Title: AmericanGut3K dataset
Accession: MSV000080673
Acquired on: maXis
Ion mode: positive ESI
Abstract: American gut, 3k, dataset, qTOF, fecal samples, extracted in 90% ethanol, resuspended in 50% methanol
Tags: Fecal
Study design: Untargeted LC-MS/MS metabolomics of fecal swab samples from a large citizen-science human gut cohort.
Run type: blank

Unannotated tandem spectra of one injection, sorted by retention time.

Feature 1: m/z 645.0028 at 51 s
* 248.892 = 75
* 306.920 = 52
* 310.865 = 70
* 325.204 = 61
* 325.776 = 95
* 380.187 = 50
* 391.257 = 68
* 524.743 = 39
* 584.776 = 57
* 590.080 = 45
* 644.997 = 100

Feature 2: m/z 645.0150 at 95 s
* 313.880 = 20
* 421.866 = 35
* 429.798 = 20
* 446.858 = 16
* 488.512 = 18
* 554.894 = 16
* 558.725 = 18
* 601.082 = 16
* 613.170 = 23
* 624.960 = 14
* 645.013 = 100

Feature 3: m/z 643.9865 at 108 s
* 311.018 = 79
* 343.265 = 91
* 349.318 = 91
* 402.000 = 70
* 422.824 = 73
* 564.844 = 55
* 600.713 = 48
* 600.836 = 58
* 641.509 = 100

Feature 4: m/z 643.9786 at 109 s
* 360.769 = 48
* 383.141 = 35
* 439.964 = 35
* 463.329 = 57
* 472.178 = 41
* 501.761 = 52
* 531.460 = 46
* 540.337 = 44
* 546.084 = 46
* 555.075 = 41
* 582.028 = 59
* 582.959 = 44
* 602.031 = 46
* 614.065 = 30
* 619.973 = 46
* 620.137 = 37
* 623.035 = 37
* 640.983 = 100

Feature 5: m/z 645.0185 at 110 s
* 253.009 = 57
* 288.826 = 72
* 303.869 = 36
* 446.864 = 42
* 474.763 = 51
* 507.335 = 72
* 525.095 = 30
* 534.708 = 43
* 535.245 = 49
* 555.859 = 38
* 570.865 = 47
* 599.243 = 51
* 618.936 = 43
* 625.755 = 36
* 626.144 = 79
* 641.510 = 83
* 645.016 = 100

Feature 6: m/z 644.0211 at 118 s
* 165.016 = 55
* 198.852 = 61
* 214.916 = 39
* 251.057 = 59
* 302.987 = 47
* 321.208 = 45
* 337.195 = 43
* 358.233 = 43
* 424.032 = 59
* 484.815 = 45
* 517.887 = 59
* 518.000 = 43
* 538.899 = 69
* 548.338 = 67
* 562.306 = 63
* 573.742 = 41
* 573.876 = 55
* 578.473 = 57
* 602.014 = 100
* 610.493 = 41
* 622.026 = 78
* 640.992 = 45

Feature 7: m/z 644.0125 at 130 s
* 133.051 = 8
* 219.028 = 13
* 336.069 = 11
* 336.924 = 6
* 338.401 = 6
* 359.226 = 7
* 363.130 = 5
* 395.786 = 7
* 406.307 = 6
* 419.440 = 6
* 424.768 = 6
* 453.794 = 5
* 458.862 = 5
* 512.415 = 7
* 548.903 = 6
* 558.878 = 8
* 563.750 = 8
* 567.733 = 6
* 590.224 = 7
* 641.023 = 27
* 644.014 = 100

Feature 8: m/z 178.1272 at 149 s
* 91.056 = 53
* 95.088 = 76
* 113.023 = 45
* 117.075 = 71
* 119.049 = 82
* 119.063 = 100
* 134.957 = 50
* 154.940 = 61
* 155.974 = 61

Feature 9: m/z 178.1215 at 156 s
* 91.056 = 10
* 92.055 = 14
* 119.054 = 31
* 145.049 = 11
* 148.896 = 7
* 149.932 = 9
* 154.945 = 12
* 159.001 = 8
* 172.950 = 9
* 178.124 = 100

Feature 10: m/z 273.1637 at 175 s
* 137.100 = 100
* 173.004 = 59
* 176.944 = 62
* 195.118 = 74
* 212.886 = 53
* 238.156 = 94
* 250.023 = 65

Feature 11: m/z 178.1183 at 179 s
* 98.970 = 32
* 114.974 = 28
* 116.988 = 27
* 117.014 = 39
* 118.919 = 36
* 119.048 = 100
* 128.951 = 27
* 132.965 = 35
* 133.001 = 43
* 147.076 = 43
* 149.002 = 22
* 153.939 = 35
* 154.948 = 38
* 163.023 = 32
* 172.889 = 37

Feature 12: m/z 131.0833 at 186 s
* 79.000 = 6
* 80.993 = 7
* 85.049 = 8
* 86.018 = 8
* 86.102 = 13
* 88.979 = 8
* 89.942 = 7
* 116.970 = 5
* 119.013 = 9
* 120.895 = 6
* 120.964 = 5
* 121.964 = 5
* 129.068 = 9
* 131.086 = 100

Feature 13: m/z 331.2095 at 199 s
* 85.053 = 5
* 123.022 = 4
* 153.001 = 3
* 163.005 = 4
* 174.902 = 5
* 178.040 = 4
* 180.985 = 4
* 183.137 = 4
* 201.979 = 4
* 219.084 = 3
* 222.994 = 4
* 223.122 = 3
* 225.047 = 5
* 261.897 = 5
* 264.833 = 4
* 294.069 = 3
* 307.209 = 4
* 313.794 = 3
* 315.181 = 6
* 316.199 = 4
* 329.200 = 12
* 331.211 = 100

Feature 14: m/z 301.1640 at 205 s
* 77.033 = 13
* 121.098 = 9
* 165.125 = 8
* 177.113 = 8
* 184.990 = 6
* 191.916 = 5
* 192.889 = 8
* 225.026 = 7
* 242.964 = 8
* 245.229 = 7
* 255.169 = 8
* 256.239 = 10
* 259.851 = 7
* 263.072 = 14
* 271.841 = 7
* 273.129 = 8
* 279.056 = 13
* 280.083 = 7
* 283.111 = 12
* 299.164 = 11
* 299.266 = 7
* 301.161 = 100

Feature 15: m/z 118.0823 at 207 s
* 91.053 = 100

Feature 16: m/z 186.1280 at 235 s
* 75.028 = 4
* 93.039 = 6
* 99.063 = 11
* 107.056 = 6
* 110.106 = 6
* 111.969 = 5
* 114.973 = 5
* 116.004 = 4
* 117.938 = 6
* 127.097 = 16
* 145.104 = 19
* 146.111 = 4
* 157.063 = 7
* 161.969 = 10
* 163.115 = 100
* 164.116 = 13
* 180.971 = 4
* 181.126 = 39
* 182.129 = 11
* 186.131 = 34

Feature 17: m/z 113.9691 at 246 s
* 90.949 = 100
* 100.944 = 24

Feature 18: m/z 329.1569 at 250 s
* 132.984 = 7
* 137.096 = 8
* 214.958 = 5
* 231.053 = 6
* 235.165 = 7
* 245.050 = 7
* 283.157 = 7
* 287.129 = 6
* 307.205 = 8
* 312.211 = 7
* 329.160 = 100

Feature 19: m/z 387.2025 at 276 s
* 165.130 = 7
* 175.018 = 10
* 180.959 = 6
* 205.168 = 6
* 216.939 = 5
* 231.065 = 7
* 288.233 = 10
* 295.193 = 8
* 296.970 = 7
* 311.061 = 9
* 313.849 = 5
* 322.227 = 5
* 341.189 = 10
* 345.045 = 7
* 354.335 = 5
* 362.996 = 6
* 382.065 = 6
* 387.200 = 100

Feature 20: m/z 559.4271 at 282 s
* 101.057 = 38
* 115.074 = 35
* 117.090 = 36
* 118.095 = 28
* 175.116 = 27
* 175.136 = 70
* 233.172 = 100
* 251.198 = 36
* 292.229 = 24
* 317.019 = 25
* 338.082 = 25
* 346.816 = 41
* 348.039 = 24
* 349.283 = 34
* 410.872 = 27
* 429.147 = 33
* 480.021 = 25
* 488.511 = 30
* 521.045 = 25
* 541.397 = 70
* 542.392 = 60
* 559.426 = 35

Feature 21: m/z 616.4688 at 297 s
* 169.965 = 29
* 186.962 = 34
* 208.928 = 26
* 234.923 = 28
* 243.942 = 29
* 245.935 = 100
* 246.923 = 31
* 247.931 = 41
* 274.934 = 28
* 287.949 = 36
* 288.937 = 43
* 289.941 = 37
* 331.959 = 33
* 349.962 = 25
* 351.962 = 58
* 353.960 = 29
* 391.980 = 38
* 413.983 = 54
* 455.986 = 59
* 540.007 = 32
* 558.019 = 84
* 600.433 = 38

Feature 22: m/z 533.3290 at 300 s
* 133.975 = 8
* 245.936 = 4
* 248.776 = 4
* 271.166 = 9
* 358.850 = 5
* 369.234 = 7
* 370.775 = 5
* 421.892 = 5
* 437.960 = 6
* 475.439 = 6
* 479.278 = 6
* 487.305 = 6
* 488.042 = 6
* 507.053 = 6
* 531.284 = 6
* 533.330 = 100

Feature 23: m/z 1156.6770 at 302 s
* 184.173 = 14
* 212.167 = 27
* 213.166 = 15
* 214.076 = 14
* 227.158 = 14
* 327.165 = 43
* 356.222 = 17
* 397.233 = 14
* 407.232 = 15
* 443.246 = 31
* 488.272 = 20
* 527.833 = 15
* 538.325 = 44
* 556.331 = 48
* 601.361 = 28
* 602.360 = 21
* 669.420 = 37
* 752.439 = 19
* 858.494 = 16
* 945.543 = 22
* 1139.675 = 17
* 1156.680 = 100

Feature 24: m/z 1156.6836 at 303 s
* 181.063 = 10
* 187.072 = 9
* 204.100 = 13
* 212.167 = 15
* 299.174 = 10
* 327.165 = 16
* 338.204 = 17
* 383.207 = 10
* 425.243 = 13
* 443.250 = 19
* 453.261 = 9
* 488.277 = 12
* 538.322 = 20
* 541.324 = 12
* 556.340 = 13
* 601.353 = 11
* 669.416 = 12
* 753.463 = 10
* 801.472 = 16
* 945.521 = 18
* 946.530 = 26
* 1156.679 = 100

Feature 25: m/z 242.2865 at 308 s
* 85.103 = 7
* 132.955 = 5
* 147.121 = 12
* 215.087 = 10
* 242.286 = 100

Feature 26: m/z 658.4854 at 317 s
* 117.093 = 100
* 173.107 = 7
* 175.133 = 57
* 175.180 = 8
* 176.135 = 9
* 180.928 = 9
* 227.128 = 12
* 231.160 = 12
* 233.017 = 8
* 233.176 = 21
* 257.252 = 8
* 281.901 = 8
* 291.220 = 11
* 312.217 = 9
* 327.109 = 9
* 337.286 = 10
* 349.003 = 10
* 349.261 = 19
* 407.297 = 8
* 425.313 = 21
* 441.988 = 7
* 466.339 = 8

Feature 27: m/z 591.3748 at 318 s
* 101.060 = 5
* 144.079 = 7
* 179.111 = 4
* 233.014 = 5
* 309.211 = 7
* 323.098 = 4
* 326.987 = 6
* 396.210 = 5
* 447.120 = 8
* 469.980 = 7
* 487.325 = 12
* 497.160 = 4
* 510.248 = 5
* 525.025 = 6
* 545.364 = 5
* 546.377 = 3
* 548.986 = 11
* 551.032 = 4
* 562.924 = 4
* 571.387 = 4
* 589.363 = 6
* 591.372 = 100

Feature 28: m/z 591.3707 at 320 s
* 87.046 = 5
* 229.149 = 6
* 273.041 = 4
* 296.864 = 6
* 323.251 = 7
* 335.143 = 5
* 340.057 = 4
* 367.255 = 5
* 372.240 = 5
* 429.287 = 4
* 487.323 = 4
* 489.005 = 8
* 489.814 = 10
* 521.839 = 4
* 545.367 = 4
* 588.414 = 4
* 591.371 = 100

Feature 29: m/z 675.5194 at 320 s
* 117.093 = 96
* 175.136 = 56
* 187.124 = 32
* 196.004 = 40
* 211.146 = 48
* 233.175 = 36
* 289.274 = 32
* 291.223 = 70
* 309.208 = 62
* 349.254 = 88
* 437.733 = 58
* 477.049 = 66
* 586.992 = 46
* 603.412 = 40
* 625.673 = 36
* 658.478 = 50
* 658.542 = 42
* 675.510 = 100

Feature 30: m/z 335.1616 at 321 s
* 95.087 = 9
* 99.084 = 9
* 157.066 = 6
* 173.127 = 8
* 178.077 = 5
* 184.982 = 9
* 205.893 = 7
* 266.868 = 9
* 285.034 = 7
* 294.070 = 12
* 335.162 = 100
